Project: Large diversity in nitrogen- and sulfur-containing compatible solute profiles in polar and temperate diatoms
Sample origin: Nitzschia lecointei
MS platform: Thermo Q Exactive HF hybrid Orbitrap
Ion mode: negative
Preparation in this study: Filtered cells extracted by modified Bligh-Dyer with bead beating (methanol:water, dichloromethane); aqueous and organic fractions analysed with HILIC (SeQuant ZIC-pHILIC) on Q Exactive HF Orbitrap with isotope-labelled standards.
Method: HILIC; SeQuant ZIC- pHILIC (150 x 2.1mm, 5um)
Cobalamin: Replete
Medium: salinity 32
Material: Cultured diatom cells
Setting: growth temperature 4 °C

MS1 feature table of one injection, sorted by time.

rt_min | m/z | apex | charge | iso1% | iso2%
17.76 | 180.957 | 2.7e5 | - | - | -
17.76 | 134.981 | 1.8e5 | - | - | -
17.76 | 89.013 | 1.8e5 | - | - | -
17.76 | 161.082 | 1.4e5 | - | - | -
17.76 | 118.941 | 1.3e5 | - | - | -
17.76 | 156.056 | 1.1e5 | - | - | -
17.78 | 175.062 | 4.5e5 | - | - | -
17.78 | 133.040 | 2.4e5 | - | - | -
17.78 | 116.024 | 2.4e5 | - | - | -
17.78 | 184.062 | 1.8e5 | - | - | -
17.78 | 120.019 | 1.3e5 | - | - | -
17.78 | 198.955 | 1.1e5 | - | - | -
17.79 | 143.107 | 1.3e5 | - | - | -
17.82 | 60.947 | 4.0e5 | - | - | -
17.82 | 61.036 | 3.5e5 | - | - | -
17.82 | 165.040 | 8.2e4 | - | - | -
17.86 | 60.979 | 3.2e5 | - | - | -
17.86 | 61.027 | 2.9e5 | - | - | -
17.86 | 176.932 | 1.6e5 | - | - | -
17.87 | 160.051 | 2.3e5 | - | - | -
17.87 | 61.005 | 2.2e5 | - | - | -
17.87 | 69.008 | 2.0e5 | - | - | -
17.87 | 140.046 | 1.6e5 | - | - | -
17.87 | 108.056 | 1.2e5 | - | - | -
17.87 | 88.003 | 1.1e5 | - | - | -
17.89 | 130.040 | 6.4e5 | - | - | -
17.89 | 171.067 | 5.9e5 | - | - | -
17.89 | 150.066 | 5.4e5 | - | - | -
17.89 | 107.024 | 5.3e5 | - | - | -
17.89 | 157.051 | 5.1e5 | - | - | -
17.89 | 159.067 | 4.7e5 | - | - | -
17.89 | 111.019 | 2.4e5 | - | - | -
17.89 | 164.046 | 2.2e5 | - | - | -
17.89 | 96.056 | 2.1e5 | - | - | -
17.89 | 100.039 | 1.8e5 | - | - | -
17.89 | 152.046 | 1.7e5 | - | - | -
17.89 | 227.466 | 1.4e5 | - | - | -
17.89 | 185.083 | 1.4e5 | - | - | -
17.89 | 119.060 | 1.0e5 | - | - | -
17.90 | 95.024 | 5.0e5 | - | - | -
17.90 | 121.040 | 4.5e5 | - | - | -
17.90 | 66.009 | 4.3e5 | - | - | -
17.90 | 124.051 | 4.3e5 | - | - | -
17.90 | 147.067 | 4.1e5 | - | - | -
17.90 | 186.078 | 3.5e5 | - | - | -
17.90 | 162.067 | 3.3e5 | - | - | -
17.90 | 93.008 | 3.1e5 | - | - | -
17.90 | 125.035 | 3.0e5 | - | - | -
17.90 | 189.078 | 3.0e5 | - | - | -
17.90 | 198.078 | 2.6e5 | - | - | -
17.90 | 201.078 | 2.3e5 | - | - | -
17.90 | 97.040 | 2.2e5 | - | - | -
17.90 | 146.071 | 2.2e5 | - | - | -
17.90 | 166.061 | 2.0e5 | - | - | -
17.90 | 178.062 | 1.9e5 | - | - | -
17.90 | 138.030 | 1.9e5 | - | - | -
17.90 | 213.089 | 1.9e5 | - | - | -
17.90 | 135.055 | 1.8e5 | - | - | -
17.90 | 123.019 | 1.7e5 | - | - | -
17.90 | 188.057 | 1.6e5 | - | - | -
17.90 | 150.030 | 1.6e5 | - | - | -
17.90 | 110.024 | 1.4e5 | - | - | -
17.90 | 161.082 | 1.4e5 | - | - | -
17.90 | 165.077 | 1.4e5 | - | - | -
17.90 | 139.050 | 1.4e5 | - | - | -
17.90 | 135.030 | 1.4e5 | - | - | -
17.90 | 134.071 | 1.4e5 | - | - | -
17.90 | 204.089 | 1.4e5 | - | - | -
17.90 | 193.073 | 1.3e5 | - | - | -
17.90 | 141.001 | 1.2e5 | - | - | -
17.90 | 151.062 | 1.2e5 | - | - | -
17.90 | 100.003 | 7.9e4 | - | - | -
17.92 | 61.010 | 1.7e5 | - | - | -
17.94 | 113.035 | 1.8e5 | - | - | -
17.94 | 158.046 | 1.3e5 | - | - | -
17.94 | 72.992 | 1.2e5 | - | - | -
17.94 | 191.057 | 1.2e5 | - | - | -
17.94 | 115.003 | 1.0e5 | - | - | -
17.95 | 108.019 | 3.4e5 | - | - | -
17.95 | 164.082 | 1.7e5 | - | - | -
17.95 | 118.941 | 1.5e5 | - | - | -
17.95 | 115.039 | 1.4e5 | - | - | -
17.95 | 135.067 | 1.2e5 | - | - | -
17.95 | 95.979 | 1.0e5 | - | - | -
17.97 | 60.957 | 2.3e5 | - | - | -
17.97 | 128.034 | 2.1e5 | - | - | -
17.97 | 72.008 | 1.2e5 | - | - | -
17.98 | 210.078 | 1.4e5 | - | - | -
18.00 | 141.001 | 1.3e5 | - | - | -
18.02 | 101.060 | 1.2e5 | - | - | -
18.02 | 102.055 | 8.6e4 | - | - | -
18.05 | 61.027 | 2.9e5 | - | - | -
18.05 | 272.924 | 1.3e5 | - | - | -
18.05 | 73.028 | 1.3e5 | - | - | -
18.06 | 213.074 | 1.7e5 | - | - | -
18.06 | 137.940 | 1.3e5 | - | - | -
18.08 | 115.075 | 1.3e5 | - | - | -
18.08 | 192.972 | 9.5e4 | - | - | -
18.09 | 113.035 | 1.7e5 | - | - | -
18.11 | 156.942 | 2.1e5 | - | - | -
18.11 | 171.011 | 1.5e5 | - | - | -
18.12 | 145.097 | 4.9e5 | - | - | -
18.12 | 61.004 | 3.3e5 | - | - | -
18.14 | 66.009 | 5.4e5 | - | - | -
18.14 | 124.051 | 4.6e5 | - | - | -
18.14 | 110.035 | 4.6e5 | - | - | -
18.14 | 107.024 | 4.5e5 | - | - | -
18.14 | 97.040 | 3.5e5 | - | - | -
18.14 | 137.035 | 2.3e5 | - | - | -
18.14 | 111.019 | 2.3e5 | - | - | -
18.14 | 227.466 | 1.7e5 | - | - | -
18.14 | 173.046 | 1.7e5 | - | - | -
18.14 | 139.050 | 1.6e5 | - | - | -
18.14 | 140.046 | 1.6e5 | - | - | -
18.14 | 152.046 | 1.5e5 | - | - | -
18.14 | 150.030 | 1.3e5 | - | - | -
18.14 | 114.055 | 8.5e4 | - | - | -
18.16 | 112.039 | 9.9e4 | - | - | -
18.17 | 87.019 | 1.8e5 | - | - | -
18.17 | 60.975 | 1.4e5 | - | - | -
18.19 | 337.906 | 1.8e5 | - | - | -
18.20 | 61.004 | 3.4e5 | - | - | -
18.23 | 63.999 | 1.5e5 | - | - | -
18.25 | 61.009 | 1.8e5 | - | - | -
18.27 | 99.008 | 1.3e5 | - | - | -
18.28 | 124.051 | 4.5e5 | - | - | -
18.28 | 69.008 | 3.1e5 | - | - | -
18.28 | 61.017 | 2.7e5 | - | - | -
18.28 | 133.040 | 2.4e5 | - | - | -
18.28 | 138.030 | 1.7e5 | - | - | -
18.28 | 91.021 | 1.7e5 | - | - | -
18.28 | 198.078 | 1.4e5 | - | - | -
18.28 | 191.057 | 1.0e5 | - | - | -
18.30 | 72.008 | 1.1e5 | - | - | -
18.31 | 61.027 | 3.4e5 | - | - | -
18.31 | 280.906 | 1.1e5 | - | - | -
18.31 | 87.044 | 1.0e5 | - | - | -
18.33 | 190.974 | 2.4e5 | - | - | -
18.33 | 94.029 | 1.8e5 | - | - | -
18.33 | 139.050 | 1.7e5 | - | - | -
18.33 | 108.056 | 1.2e5 | - | - | -
18.34 | 65.997 | 4.0e5 | - | - | -
18.34 | 72.992 | 1.6e5 | - | - | -
18.38 | 60.869 | 6.3e5 | - | - | -
18.38 | 112.998 | 1.5e5 | - | - | -
18.38 | 110.043 | 1.2e5 | - | - | -
18.39 | 143.107 | 1.4e5 | - | - | -
18.39 | 192.972 | 1.0e5 | - | - | -
18.41 | 101.060 | 1.2e5 | - | - | -
18.45 | 73.028 | 1.5e5 | - | - | -
18.45 | 63.999 | 1.5e5 | - | - | -
18.47 | 61.004 | 2.1e5 | - | - | -
18.48 | 60.869 | 6.7e5 | - | - | -
18.52 | 60.957 | 3.1e5 | - | - | -
18.52 | 60.979 | 2.4e5 | - | - | -
18.53 | 61.005 | 2.7e5 | - | - | -
18.53 | 190.073 | 2.4e5 | - | - | -
18.53 | 67.029 | 1.9e5 | - | - | -
18.53 | 96.056 | 1.6e5 | - | - | -
18.53 | 138.030 | 1.5e5 | - | - | -
18.53 | 100.039 | 1.4e5 | - | - | -
18.53 | 84.008 | 1.0e5 | - | - | -
18.53 | 123.901 | 8.9e4 | - | - | -
18.56 | 172.062 | 2.5e5 | - | - | -
18.56 | 164.046 | 1.9e5 | - | - | -
18.56 | 150.030 | 1.8e5 | - | - | -
18.56 | 134.071 | 1.7e5 | - | - | -
18.56 | 140.046 | 1.6e5 | - | - | -
18.56 | 184.062 | 1.6e5 | - | - | -
18.56 | 133.059 | 1.4e5 | - | - | -
18.56 | 337.906 | 1.4e5 | - | - | -
18.56 | 138.019 | 9.3e4 | - | - | -
18.58 | 214.080 | 2.0e5 | - | - | -
18.58 | 115.039 | 1.2e5 | - | - | -
18.59 | 111.055 | 3.3e5 | - | - | -
18.59 | 113.035 | 1.9e5 | - | - | -
18.61 | 107.024 | 4.2e5 | - | - | -
18.61 | 124.051 | 4.2e5 | - | - | -
18.61 | 253.077 | 1.4e5 | - | - | -
18.64 | 171.011 | 1.5e5 | - | - | -
18.64 | 238.948 | 1.0e5 | - | - | -
18.66 | 130.040 | 6.1e5 | - | - | -
18.66 | 133.040 | 2.5e5 | - | - | -
18.66 | 225.089 | 1.4e5 | - | - | -
18.66 | 96.969 | 1.0e5 | - | - | -
18.66 | 179.057 | 9.8e4 | - | - | -
18.67 | 69.008 | 1.6e5 | - | - | -
18.67 | 191.057 | 1.3e5 | - | - | -
18.67 | 94.003 | 1.3e5 | - | - | -
18.69 | 84.019 | 1.3e5 | - | - | -
18.69 | 88.003 | 1.1e5 | - | - | -
18.69 | 117.018 | 1.0e5 | - | - | -
18.69 | 164.082 | 8.0e4 | - | - | -
18.70 | 114.935 | 1.4e5 | - | - | -
18.70 | 110.024 | 1.3e5 | - | - | -
18.72 | 249.970 | 1.2e5 | - | - | -
18.72 | 114.055 | 1.0e5 | - | - | -
18.73 | 61.017 | 5.0e5 | - | - | -
18.73 | 148.952 | 1.2e5 | - | - | -
18.75 | 195.086 | 2.1e5 | - | - | -
